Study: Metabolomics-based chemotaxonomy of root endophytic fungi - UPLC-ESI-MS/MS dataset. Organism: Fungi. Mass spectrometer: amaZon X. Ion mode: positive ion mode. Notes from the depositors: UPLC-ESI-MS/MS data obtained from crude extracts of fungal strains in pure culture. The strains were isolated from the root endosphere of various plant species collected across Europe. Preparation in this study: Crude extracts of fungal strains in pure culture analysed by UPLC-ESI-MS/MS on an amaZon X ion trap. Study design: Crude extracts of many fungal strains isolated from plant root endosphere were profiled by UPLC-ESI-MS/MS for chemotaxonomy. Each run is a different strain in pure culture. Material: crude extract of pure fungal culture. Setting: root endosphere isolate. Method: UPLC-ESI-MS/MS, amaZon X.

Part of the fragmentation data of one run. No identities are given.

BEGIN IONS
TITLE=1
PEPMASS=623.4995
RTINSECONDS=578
277.139 7
295.121 4
330.209 6
369.096 46
405.170 9
423.174 100
424.142 29
441.194 16
460.210 7
477.202 39
478.310 15
495.204 52
496.163 20
507.212 5
551.151 65
552.204 23
553.294 5
561.897 11
569.195 80
570.272 14
594.803 6
604.254 13
END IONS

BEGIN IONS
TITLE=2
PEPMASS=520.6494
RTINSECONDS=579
184.067 100
185.028 4
224.050 2
287.036 11
310.965 2
327.922 2
331.087 2
336.114 3
356.210 2
357.333 3
415.126 2
422.092 2
449.127 3
501.320 8
502.271 86
503.266 21
504.177 3
END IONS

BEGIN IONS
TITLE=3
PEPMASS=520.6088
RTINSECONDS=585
184.051 26
501.199 2
502.278 100
503.259 22
503.397 3
504.282 4
END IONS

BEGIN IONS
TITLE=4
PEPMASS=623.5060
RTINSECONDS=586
349.168 47
423.112 83
429.198 30
430.149 46
456.354 33
457.470 69
477.195 60
495.271 51
496.203 35
551.239 88
558.971 30
560.984 44
569.191 100
577.121 29
579.128 43
588.001 29
590.175 47
592.171 30
604.296 58
605.253 82
606.140 83
607.299 62
END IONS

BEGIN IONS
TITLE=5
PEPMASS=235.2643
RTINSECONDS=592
119.138 15
131.145 19
135.093 15
139.095 14
144.100 11
147.101 50
149.044 11
151.083 17
157.096 36
159.088 97
161.086 11
165.142 14
175.125 61
176.089 33
179.135 12
185.104 46
189.101 100
191.150 94
193.112 18
203.057 71
207.132 39
217.065 20
END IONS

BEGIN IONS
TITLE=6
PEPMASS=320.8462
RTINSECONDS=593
119.085 8
123.132 16
145.064 6
163.131 8
167.115 7
173.142 7
175.094 6
179.139 100
180.106 7
187.170 7
193.086 6
205.229 13
233.155 6
235.136 7
253.116 7
261.155 9
265.136 84
266.100 7
275.204 9
301.141 47
302.179 11
303.180 61
END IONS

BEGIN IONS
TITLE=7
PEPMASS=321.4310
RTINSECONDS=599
109.147 5
119.094 6
121.134 8
123.075 18
133.088 7
137.118 6
149.087 6
173.122 7
175.148 6
179.130 100
180.125 12
187.108 6
191.120 5
205.143 6
235.139 6
251.184 5
261.244 12
265.167 70
266.143 13
279.177 7
303.204 57
304.192 13
END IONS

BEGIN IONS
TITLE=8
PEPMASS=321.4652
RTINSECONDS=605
105.120 6
109.077 7
119.069 8
123.082 17
137.076 8
165.110 7
173.089 10
179.140 100
180.100 12
187.132 17
205.021 6
215.111 8
233.128 7
243.129 6
247.184 8
261.196 11
265.154 89
266.233 11
279.149 6
285.196 10
303.236 67
304.229 12
END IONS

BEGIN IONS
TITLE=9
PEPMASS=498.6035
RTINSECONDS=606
236.130 10
480.358 100
481.332 30
482.324 5
END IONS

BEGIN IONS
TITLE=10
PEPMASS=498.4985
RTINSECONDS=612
236.103 10
479.375 14
480.346 100
481.337 30
482.339 7
END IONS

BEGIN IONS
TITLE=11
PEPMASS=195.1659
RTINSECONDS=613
117.115 25
120.053 63
133.084 33
161.926 12
165.048 100
175.166 45
END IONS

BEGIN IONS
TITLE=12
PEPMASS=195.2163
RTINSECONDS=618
105.042 4
109.990 40
135.000 2
146.959 57
149.114 12
151.083 27
165.141 100
166.146 12
END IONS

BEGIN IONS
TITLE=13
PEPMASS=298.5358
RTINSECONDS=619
111.097 4
135.173 3
165.022 7
186.995 3
198.091 3
201.053 2
212.110 4
213.959 5
222.170 4
224.220 4
228.178 2
239.209 3
252.022 5
255.054 3
260.240 2
269.250 2
270.274 7
277.118 4
278.164 100
279.127 33
281.146 5
282.147 6
END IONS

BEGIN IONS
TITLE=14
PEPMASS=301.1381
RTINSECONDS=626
152.988 67
169.064 36
173.117 49
187.136 42
189.084 14
191.241 28
198.116 38
237.178 21
243.084 18
245.011 100
252.872 19
255.143 24
272.147 18
273.240 33
281.272 48
281.935 30
282.930 25
283.273 34
285.056 15
286.897 27
298.899 24
299.321 32
END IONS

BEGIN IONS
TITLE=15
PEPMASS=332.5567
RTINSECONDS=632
240.253 100
241.258 13
253.165 2
271.169 12
295.205 4
313.200 11
END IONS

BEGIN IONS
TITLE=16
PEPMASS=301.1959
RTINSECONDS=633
100.076 7
187.942 10
227.023 11
243.022 7
245.104 17
257.241 15
265.057 11
268.303 10
269.277 10
270.178 11
275.075 13
281.147 7
282.217 20
283.021 10
299.325 100
END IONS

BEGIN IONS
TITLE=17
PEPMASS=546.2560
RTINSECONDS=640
187.153 3
227.155 3
237.095 4
255.132 21
295.234 3
353.125 3
363.176 3
465.249 4
467.329 5
483.227 15
484.246 3
492.139 4
492.352 3
493.256 10
499.239 5
510.249 12
511.236 24
512.223 9
528.236 11
529.219 100
530.198 31
531.151 4
END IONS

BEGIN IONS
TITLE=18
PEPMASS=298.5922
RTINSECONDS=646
143.178 5
149.053 6
159.115 4
163.053 4
179.084 3
183.175 18
185.949 10
240.959 2
243.173 7
253.209 10
256.991 10
261.138 16
261.300 5
262.022 4
268.273 5
269.178 2
270.153 5
276.116 6
277.996 2
279.211 100
280.167 31
282.084 8
END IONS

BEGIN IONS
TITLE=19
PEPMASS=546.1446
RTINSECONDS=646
241.203 3
255.165 7
279.196 4
295.193 5
312.146 4
321.219 3
403.174 3
442.229 9
481.235 4
483.232 3
493.198 4
508.243 5
509.182 5
510.297 8
511.251 12
512.261 3
514.236 7
526.247 100
527.261 37
528.260 14
529.240 44
530.236 11
END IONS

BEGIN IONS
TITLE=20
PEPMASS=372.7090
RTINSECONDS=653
120.098 62
177.111 8
184.050 15
221.147 5
226.084 8
227.014 10
258.959 4
268.898 4
272.147 5
275.241 5
285.972 5
326.176 13
328.332 100
329.373 31
345.116 6
346.182 5
349.016 15
353.092 7
353.929 8
354.173 10
354.345 6
356.188 24
END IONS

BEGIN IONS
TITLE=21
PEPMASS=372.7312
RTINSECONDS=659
120.124 27
121.086 4
177.002 6
181.086 21
268.329 5
283.295 5
289.086 5
325.139 5
327.149 5
329.354 5
329.741 3
330.361 7
335.221 13
336.322 7
347.754 5
353.277 100
353.906 10
354.299 23
355.067 3
355.334 3
359.129 6
369.923 3
END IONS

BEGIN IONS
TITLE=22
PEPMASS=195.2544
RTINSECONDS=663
105.053 54
133.047 9
137.116 50
151.052 25
152.170 77
152.990 27
165.043 100
175.023 53
END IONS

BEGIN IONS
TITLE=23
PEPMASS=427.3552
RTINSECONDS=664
161.102 4
203.096 4
217.070 4
231.183 4
233.190 4
245.057 4
267.191 4
283.170 9
285.173 10
299.176 4
303.128 9
307.187 5
324.327 100
325.315 23
381.258 8
391.275 18
392.235 6
407.276 17
408.304 10
408.911 4
409.267 49
410.295 14
END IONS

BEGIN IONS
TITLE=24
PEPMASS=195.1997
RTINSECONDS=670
107.073 7
122.959 75
135.053 19
137.084 100
150.928 70
151.153 91
152.052 21
165.053 72
167.110 17
170.928 94
174.829 23
178.991 44
END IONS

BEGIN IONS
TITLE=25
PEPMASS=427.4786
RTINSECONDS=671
154.091 25
170.146 11
172.103 92
173.104 9
267.155 11
283.172 9
285.182 20
301.138 11
303.114 11
324.328 12
329.219 11
362.306 20
363.229 11
380.325 12
381.263 13
391.273 14
392.320 68
407.224 32
408.177 18
409.252 60
410.292 100
411.331 23
END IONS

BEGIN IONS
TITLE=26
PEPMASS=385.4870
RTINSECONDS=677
171.084 27
175.115 23
193.028 29
204.178 28
217.084 34
228.158 37
262.147 26
295.053 25
320.999 43
324.397 50
325.118 61
328.241 24
329.111 33
332.709 39
339.260 77
349.241 35
366.202 100
366.879 25
367.149 35
368.219 54
369.053 24
377.366 29
END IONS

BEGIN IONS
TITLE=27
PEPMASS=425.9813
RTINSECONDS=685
247.193 6
255.157 5
281.087 8
283.195 14
285.128 7
297.162 7
301.116 13
303.142 5
325.202 6
337.197 6
355.192 7
363.234 5
365.165 37
366.201 10
371.264 6
379.242 9
381.187 8
389.236 15
406.278 18
407.260 100
408.264 29
409.274 29
END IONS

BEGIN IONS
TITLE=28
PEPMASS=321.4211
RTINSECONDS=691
109.136 8
119.123 12
121.086 9
123.064 25
133.154 8
135.105 8
145.186 6
159.056 6
167.105 10
177.225 9
179.149 86
180.155 11
187.080 10
191.141 8
201.231 8
205.146 10
235.197 8
261.238 18
265.171 100
266.146 12
303.204 82
304.217 15
END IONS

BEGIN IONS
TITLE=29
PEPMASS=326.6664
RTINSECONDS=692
125.084 14
133.090 7
139.084 11
151.181 20
169.132 8
175.161 11
186.223 100
199.112 23
201.045 8
211.165 10
239.138 8
245.085 11
247.119 8
251.100 9
265.209 16
266.203 11
269.022 21
289.087 19
302.897 7
308.143 20
309.105 7
310.221 17
END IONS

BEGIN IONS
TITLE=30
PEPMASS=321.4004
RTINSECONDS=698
109.149 5
119.102 7
121.120 9
123.121 9
137.126 7
145.078 7
149.077 7
161.200 5
167.144 10
177.143 6
179.134 100
180.198 10
187.125 7
193.191 5
205.168 9
207.105 12
261.143 9
265.188 40
275.239 8
285.069 6
303.215 55
304.183 6
END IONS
